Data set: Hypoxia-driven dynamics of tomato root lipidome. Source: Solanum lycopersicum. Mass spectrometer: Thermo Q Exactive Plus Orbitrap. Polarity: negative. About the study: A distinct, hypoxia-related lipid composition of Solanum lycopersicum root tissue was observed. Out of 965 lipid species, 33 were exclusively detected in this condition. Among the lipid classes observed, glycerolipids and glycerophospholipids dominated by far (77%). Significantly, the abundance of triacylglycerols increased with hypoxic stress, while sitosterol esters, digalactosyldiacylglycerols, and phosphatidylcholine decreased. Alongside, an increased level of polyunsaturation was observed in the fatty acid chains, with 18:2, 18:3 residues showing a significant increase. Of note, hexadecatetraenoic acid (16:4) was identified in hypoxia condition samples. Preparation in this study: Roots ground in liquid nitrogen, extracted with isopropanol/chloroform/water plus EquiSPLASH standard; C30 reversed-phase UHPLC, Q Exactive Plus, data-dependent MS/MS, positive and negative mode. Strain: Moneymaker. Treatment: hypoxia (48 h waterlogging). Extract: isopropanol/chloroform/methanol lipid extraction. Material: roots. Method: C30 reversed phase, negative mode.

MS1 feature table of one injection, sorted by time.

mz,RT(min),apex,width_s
644.1808,6.63,6.8e4,8
158.9673,6.66,1.9e5,13
158.9093,6.66,1.8e5,13
398.1613,6.66,1.7e5,19
512.1386,6.66,6.9e4,8
353.2123,6.66,5.3e4,19
159.0379,6.68,1.4e5,11
384.1610,6.68,1.1e5,22
655.1595,6.68,8.5e4,16
456.8326,6.68,5.5e4,48
248.9603,6.71,1.9e5,35
112.9448,6.71,1.5e5,38
112.9801,6.71,1.4e5,25
402.1604,6.71,1.2e5,21
112.9897,6.71,6.6e4,16
471.3115,6.73,1.2e5,8
579.2614,6.73,8.5e4,16
501.3140,6.76,2.5e5,18
249.9780,6.76,1.8e5,373
340.8595,6.76,1.7e5,138
679.3732,6.76,1.0e5,6
552.0924,6.76,5.5e4,16
485.3484,6.79,2.4e5,24
159.0399,6.79,2.0e5,18
332.8265,6.79,1.9e5,27
643.1784,6.79,1.6e5,19
158.9109,6.79,1.4e5,11
157.0495,6.79,1.4e5,550
144.9586,6.79,1.3e5,17
194.0350,6.79,1.1e5,492
176.9123,6.79,1.1e5,18
334.8549,6.79,8.3e4,24
280.8982,6.79,7.8e4,29
427.1144,6.79,6.5e4,6
100.9446,6.79,6.4e4,24
116.9690,6.79,6.3e4,22
430.1133,6.79,6.0e4,13
201.9402,6.79,5.6e4,22
222.0302,6.79,5.6e4,10
410.8426,6.79,5.2e4,75
